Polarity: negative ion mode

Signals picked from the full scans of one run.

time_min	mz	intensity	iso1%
15.75	991.578	4.1e1	-
15.75	437.338	3.2e1	-
15.75	144.924	2.2e1	-
15.75	127.873	1.9e1	-
15.75	669.510	6.7e1	-
15.75	913.644	2.9e1	-
15.75	943.666	2.7e1	-
15.75	482.332	2.2e1	-
15.75	1019.585	1.7e1	-
15.75	241.796	1.5e1	-
15.76	1065.523	3.0e1	-
15.76	439.314	2.6e1	-
15.76	541.441	1.6e1	-
15.77	929.658	4.9e1	-
15.77	875.682	3.7e1	-
15.77	918.690	3.4e1	-
15.77	485.350	3.2e1	-
15.77	773.416	1.6e1	-
15.77	1015.575	1.6e1	-
15.78	670.524	4.2e1	-
15.78	113.927	2.8e1	-
15.78	1000.547	2.4e1	-
15.78	1013.558	1.9e1	-
15.79	1001.547	3.2e1	-
15.79	234.821	3.1e1	-
15.79	510.333	1.9e1	-
15.80	325.188	3.0e1	-
15.80	963.601	2.0e1	-
15.80	955.592	4.6e1	-
15.80	847.591	2.7e1	-
15.80	671.481	2.1e1	-
15.80	1008.718	2.1e1	-
15.81	170.834	6.0e1	-
15.81	357.149	2.0e1	-
15.81	1032.551	1.5e1	-
15.82	451.334	6.8e1	-
15.82	697.492	6.5e1	-
15.82	794.609	4.4e1	-
15.82	767.629	3.6e1	-
15.82	872.657	3.3e1	-
15.82	765.593	1.9e1	-
15.82	1068.531	1.8e1	-
15.83	889.677	6.6e1	33
15.83	831.615	5.7e1	-
15.83	900.679	5.1e1	-
15.83	355.160	4.8e1	-
15.83	924.644	4.5e1	-
15.83	168.838	3.6e1	-
15.83	996.589	3.0e1	-
15.83	810.383	2.9e1	-
15.83	833.639	2.2e1	-
15.84	132.868	3.0e1	-
15.84	356.165	2.5e1	-
15.84	657.518	2.2e1	-
15.84	919.695	2.2e1	-
15.85	481.325	5.7e1	-
15.85	990.567	5.5e1	-
15.85	808.398	4.5e1	-
15.85	1021.712	4.4e1	-
15.85	686.495	3.3e1	-
15.85	914.652	3.0e1	-
15.85	1005.571	2.7e1	-
15.85	1004.599	2.4e1	-
15.85	155.869	1.8e1	-
15.85	1050.550	1.7e1	-
15.85	920.683	1.2e1	-
15.86	793.609	6.9e1	-
15.86	200.856	5.9e1	-
15.86	923.645	5.8e1	-
15.86	199.851	5.0e1	-
15.86	958.597	3.5e1	-
15.86	945.670	2.9e1	-
15.86	1024.563	2.3e1	-
15.86	406.276	5.5e1	-
15.86	993.568	4.6e1	-
15.86	1064.524	4.5e1	-
15.86	1063.534	2.5e1	-
15.86	1012.554	2.4e1	-
15.86	102.935	1.2e1	-
15.87	199.805	6.2e1	-
15.87	900.684	5.7e1	-
15.87	701.502	5.0e1	55
15.87	164.836	3.5e1	-
15.87	795.625	2.8e1	61
15.87	125.928	2.7e1	-
15.87	439.329	2.5e1	-
15.87	1015.565	2.4e1	-
15.88	670.509	3.9e1	-
15.88	713.481	3.7e1	-
15.88	999.560	3.1e1	-
15.88	1044.532	1.2e1	-
15.89	889.686	6.2e1	-
15.89	698.513	4.0e1	-
15.89	437.345	3.5e1	-
15.89	114.935	2.6e1	-
15.90	199.802	5.3e1	-
15.90	954.589	3.7e1	-
15.90	627.434	3.3e1	-
15.90	833.619	2.8e1	-
15.90	805.619	2.1e1	-
15.90	960.606	1.9e1	-
15.90	975.613	1.6e1	-
15.91	886.675	6.1e1	-
15.91	699.505	5.7e1	-
15.91	164.839	4.0e1	-
15.91	998.540	2.5e1	-
15.91	485.292	5.1e1	-
15.91	168.836	3.5e1	-
15.91	1066.518	2.7e1	-
15.91	940.625	2.6e1	-
15.91	1001.569	2.4e1	-
15.91	1002.592	2.2e1	-
15.92	1031.529	4.2e1	-
15.92	592.183	2.9e1	-
15.92	153.867	2.3e1	-
15.92	985.636	1.5e1	-
15.92	155.866	1.5e1	-
15.93	871.652	4.2e1	-
15.93	925.667	2.7e1	-
15.93	123.901	2.2e1	-
15.94	1041.571	4.5e1	-
15.94	998.551	2.8e1	-
15.94	629.449	1.6e1	-
15.95	1065.514	3.0e1	-
15.95	765.614	2.6e1	-
15.95	1035.575	2.5e1	-
15.95	859.640	2.4e1	-
15.95	509.314	2.2e1	-
15.95	495.106	1.9e1	-
15.95	127.872	1.9e1	-
15.96	889.673	6.7e1	-
15.96	466.342	3.7e1	-
15.96	932.664	3.6e1	-
15.96	847.629	3.1e1	-
15.96	325.182	2.6e1	-
15.96	1050.520	2.3e1	-
15.96	135.898	1.9e1	-
15.97	697.499	7.0e1	-
15.97	955.595	4.1e1	78
15.97	930.663	3.9e1	-
15.97	567.233	2.8e1	-
15.97	714.499	2.5e1	-
15.97	1037.552	2.5e1	-
15.97	125.873	2.2e1	-
15.97	1004.611	2.0e1	-
15.97	136.890	6.0e1	-
15.97	847.620	4.2e1	-
15.97	170.832	3.9e1	-
15.97	810.385	3.7e1	-
15.97	872.661	3.4e1	-
15.97	234.815	2.4e1	-
15.98	875.669	6.9e1	-
15.98	933.661	4.5e1	-
15.98	944.706	2.9e1	-
15.98	959.544	1.7e1	-
15.99	976.582	2.6e1	-
15.99	709.534	2.1e1	-
15.99	806.616	1.6e1	-
16.00	817.596	2.7e1	-
16.00	241.796	1.7e1	-
16.00	496.325	1.6e1	-
16.01	1030.536	6.0e1	-
16.01	993.586	3.9e1	-
16.01	608.205	2.1e1	-
16.01	967.606	1.9e1	-
16.01	1035.529	1.5e1	-
16.01	703.566	1.4e1	-
16.01	1050.789	1.4e1	-
16.01	1038.528	1.3e1	-
16.02	395.282	7.1e1	-
16.02	900.664	6.7e1	-
16.02	492.101	4.1e1	-
16.02	172.829	3.3e1	-
16.02	996.589	3.0e1	-
16.02	782.362	2.7e1	-
16.02	155.871	1.3e1	-
16.02	767.625	3.9e1	-
16.02	668.505	1.4e1	-
16.03	669.509	7.3e1	-
16.03	991.564	5.0e1	-
16.03	931.676	4.7e1	-
16.03	1000.558	2.6e1	-
16.03	945.678	2.3e1	-
16.04	943.676	4.4e1	-
16.04	141.864	1.7e1	-
16.05	406.267	5.9e1	-
16.05	1021.703	4.4e1	-
16.05	575.441	3.3e1	-
16.05	919.690	3.0e1	-
16.05	561.503	1.6e1	-
16.06	992.549	3.9e1	-
16.06	515.318	3.3e1	-
16.06	876.694	2.9e1	-
16.06	768.618	2.6e1	-
16.06	241.797	1.6e1	-
16.07	112.985	5.7e1	-
16.07	1042.551	4.1e1	-
16.07	913.658	3.8e1	-
16.07	999.553	3.6e1	-
16.07	1065.520	3.5e1	93
